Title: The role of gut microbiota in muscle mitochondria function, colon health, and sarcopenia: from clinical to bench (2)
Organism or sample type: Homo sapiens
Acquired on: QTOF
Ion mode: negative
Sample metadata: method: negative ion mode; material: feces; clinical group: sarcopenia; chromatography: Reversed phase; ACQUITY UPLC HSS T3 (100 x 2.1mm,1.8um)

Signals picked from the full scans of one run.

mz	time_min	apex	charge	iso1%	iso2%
138.056	2.85	7.8e2	-	-	-
217.860	2.87	2.9e2	-	-	-
286.177	2.87	2.8e2	-	-	-
342.130	2.88	3.9e2	-	-	-
259.119	2.88	3.3e2	-	-	-
186.882	2.88	3.6e2	-	-	-
345.148	2.89	1.0e3	-	-	-
245.896	2.89	4.9e2	-	-	-
121.923	2.89	4.0e2	-	-	-
504.177	2.90	1.1e3	-	-	-
178.951	2.92	2.8e2	-	-	-
177.845	2.93	1.0e3	-	-	-
215.083	2.93	6.0e2	-	-	-
185.875	2.93	4.1e2	-	-	-
203.886	2.94	6.1e2	-	-	-
263.056	2.94	6.0e2	-	-	-
162.056	2.94	5.6e2	-	-	-
289.165	2.94	5.5e2	-	-	-
160.040	2.95	4.6e2	-	-	-
130.943	2.96	2.6e2	-	-	-
119.037	2.97	2.7e2	-	-	-
119.018	2.98	1.1e3	-	-	-
281.856	2.98	7.7e2	-	-	-
217.859	2.98	3.5e2	-	-	-
279.859	2.98	6.4e2	-	-	-
201.077	2.98	4.3e2	-	-	-
201.024	2.98	4.2e2	-	-	-
363.941	2.98	3.0e2	-	-	-
146.939	2.99	2.9e2	-	-	-
201.113	2.99	2.8e2	-	-	-
181.938	2.99	2.6e2	-	-	-
243.171	3.00	7.8e2	-	-	-
246.135	3.01	7.4e2	-	-	-
189.858	3.01	4.6e2	-	-	-
243.038	3.02	2.9e2	-	-	-
347.918	3.03	6.3e2	-	-	-
344.045	3.03	3.9e2	-	-	-
268.060	3.03	1.3e3	-	-	-
303.031	3.03	1.2e3	-	-	-
241.041	3.03	8.6e2	-	-	-
367.171	3.03	5.8e2	-	-	-
251.096	3.03	5.4e2	-	-	-
389.152	3.03	5.4e2	-	-	-
137.025	3.03	4.6e2	-	-	-
327.954	3.03	3.8e2	-	-	-
265.085	3.04	6.8e2	-	-	-
203.092	3.04	5.8e2	-	-	-
325.956	3.04	5.0e2	-	-	-
160.040	3.04	4.7e2	-	-	-
341.070	3.04	4.0e2	-	-	-
384.122	3.05	6.5e2	-	-	-
230.102	3.05	5.9e2	-	-	-
393.893	3.05	4.2e2	-	-	-
181.050	3.05	4.0e2	-	-	-
362.139	3.06	7.2e2	-	-	-
255.124	3.06	5.3e2	-	-	-
395.134	3.06	4.4e2	-	-	-
215.092	3.06	2.8e2	-	-	-
298.000	3.07	1.1e3	-	-	-
363.118	3.07	9.7e2	-	-	-
236.009	3.07	8.5e2	-	-	-
379.091	3.07	6.0e2	-	-	-
320.925	3.07	5.2e2	-	-	-
132.046	3.07	5.0e2	-	-	-
336.040	3.07	4.7e2	-	-	-
238.005	3.07	4.0e2	-	-	-
398.903	3.07	3.1e2	-	-	-
468.129	3.08	7.6e2	-	-	-
260.054	3.08	6.8e2	-	-	-
187.098	3.08	5.7e2	-	-	-
115.077	3.08	4.4e2	-	-	-
220.847	3.08	3.7e2	-	-	-
268.953	3.08	2.9e2	-	-	-
325.048	3.08	1.0e3	-	-	-
209.046	3.08	6.9e2	-	-	-
334.056	3.08	5.1e2	-	-	-
451.910	3.08	3.9e2	-	-	-
97.066	3.09	5.2e2	-	-	-
327.046	3.09	4.0e2	-	-	-
303.050	3.09	3.9e2	-	-	-
449.912	3.09	3.5e2	-	-	-
352.068	3.09	2.9e2	-	-	-
106.043	3.11	7.5e2	-	-	-
371.892	3.11	6.0e2	-	-	-
270.989	3.11	5.5e2	-	-	-
427.951	3.11	5.4e2	-	-	-
233.043	3.12	8.0e2	-	-	-
208.998	3.12	6.6e2	-	-	-
293.915	3.12	5.5e2	-	-	-
295.911	3.12	5.3e2	-	-	-
309.028	3.12	5.1e2	-	-	-
335.925	3.12	4.1e2	-	-	-
93.035	3.12	4.1e2	-	-	-
196.025	3.13	7.0e2	-	-	-
237.090	3.13	6.5e2	-	-	-
217.850	3.13	3.3e2	-	-	-
130.088	3.13	1.0e3	-	-	-
363.947	3.13	5.1e2	-	-	-
269.103	3.13	3.7e2	-	-	-
122.036	3.13	3.1e2	-	-	-
241.107	3.14	3.0e2	-	-	-
220.849	3.15	3.1e2	-	-	-
111.082	3.16	1.0e3	-	-	-
309.100	3.16	3.5e2	-	-	-
375.130	3.17	6.3e2	-	-	-
411.106	3.17	6.1e2	-	-	-
255.089	3.17	4.4e2	-	-	-
269.914	3.17	3.8e2	-	-	-
438.126	3.17	3.4e2	-	-	-
195.933	3.18	7.1e2	-	-	-
355.048	3.18	6.7e2	-	-	-
91.056	3.18	4.9e2	-	-	-
283.082	3.18	5.5e2	-	-	-
119.037	3.18	3.9e2	-	-	-
97.960	3.18	3.3e2	-	-	-
261.134	3.18	3.2e2	-	-	-
186.883	3.18	2.8e2	-	-	-
516.210	3.19	5.9e2	-	-	-
311.116	3.19	5.4e2	-	-	-
194.955	3.19	3.6e2	-	-	-
220.061	3.20	4.8e2	-	-	-
145.862	3.20	3.8e2	-	-	-
192.958	3.21	8.6e2	-	-	-
267.090	3.21	6.8e2	-	-	-
185.875	3.21	3.8e2	-	-	-
113.989	3.22	2.7e2	-	-	-
401.240	3.23	1.3e3	-	-	-
138.019	3.23	8.5e2	-	-	-
374.221	3.23	7.1e2	-	-	-
301.165	3.23	6.7e2	-	-	-
359.100	3.23	6.3e2	-	-	-
281.106	3.23	5.7e2	-	-	-
363.941	3.23	2.8e2	-	-	-
231.069	3.24	1.1e3	-	-	-
343.129	3.24	8.8e2	-	-	-
367.173	3.24	6.8e2	-	-	-
383.139	3.24	3.9e2	-	-	-
514.892	3.24	3.0e2	-	-	-
571.347	3.25	1.2e3	-	-	-
405.120	3.25	1.2e3	-	-	-
370.147	3.25	9.0e2	-	-	-
428.076	3.25	6.2e2	-	-	-
201.026	3.25	3.6e2	-	-	-
396.128	3.26	6.9e2	-	-	-
369.110	3.26	6.8e2	-	-	-
357.214	3.27	3.1e2	-	-	-
227.129	3.28	9.9e2	-	-	-
167.035	3.28	5.5e2	-	-	-
203.092	3.28	4.6e2	-	-	-
215.093	3.29	5.5e2	-	-	-
330.203	3.29	3.8e2	-	-	-
393.893	3.29	3.5e2	-	-	-
563.138	3.30	1.1e3	-	-	-
335.077	3.30	5.1e2	-	-	-
178.952	3.30	2.9e2	-	-	-
223.846	3.31	7.6e2	-	-	-
199.097	3.31	5.9e2	-	-	-
245.896	3.31	4.4e2	-	-	-
385.059	3.32	9.6e2	-	-	-
585.159	3.32	9.1e2	-	-	-
185.082	3.32	3.4e2	-	-	-
203.886	3.32	6.3e2	-	-	-
621.136	3.32	5.9e2	-	-	-
648.154	3.32	4.0e2	-	-	-
281.247	3.33	3.5e2	-	-	-
217.851	3.33	3.2e2	-	-	-
159.066	3.34	1.3e3	-	-	-
223.061	3.34	9.1e2	-	-	-
137.025	3.34	7.3e2	-	-	-
307.122	3.35	7.2e2	-	-	-
233.043	3.36	6.8e2	-	-	-
208.998	3.36	5.9e2	-	-	-
371.893	3.36	5.0e2	-	-	-
337.922	3.36	4.9e2	-	-	-
85.066	3.36	4.8e2	-	-	-
391.136	3.36	4.4e2	-	-	-
429.947	3.36	3.9e2	-	-	-
79.057	3.36	3.7e2	-	-	-
287.959	3.36	3.5e2	-	-	-
315.875	3.37	1.2e3	-	-	-
335.925	3.37	8.9e2	-	-	-
106.043	3.37	8.1e2	-	-	-
236.018	3.37	7.2e2	-	-	-
270.988	3.37	5.8e2	-	-	-
427.952	3.37	5.7e2	-	-	-
338.900	3.37	4.3e2	-	-	-
109.030	3.37	4.3e2	-	-	-
119.037	3.37	3.5e2	-	-	-
345.108	3.37	5.7e2	-	-	-
111.046	3.37	5.0e2	-	-	-
309.029	3.37	4.7e2	-	-	-
221.045	3.38	5.6e2	-	-	-
257.129	3.38	5.3e2	-	-	-
362.145	3.39	4.1e2	-	-	-
299.149	3.40	1.3e3	-	-	-
239.096	3.40	1.1e3	-	-	-
434.977	3.40	7.9e2	-	-	-
461.994	3.40	5.5e2	-	-	-
455.027	3.40	5.1e2	-	-	-
88.041	3.40	4.9e2	-	-	-
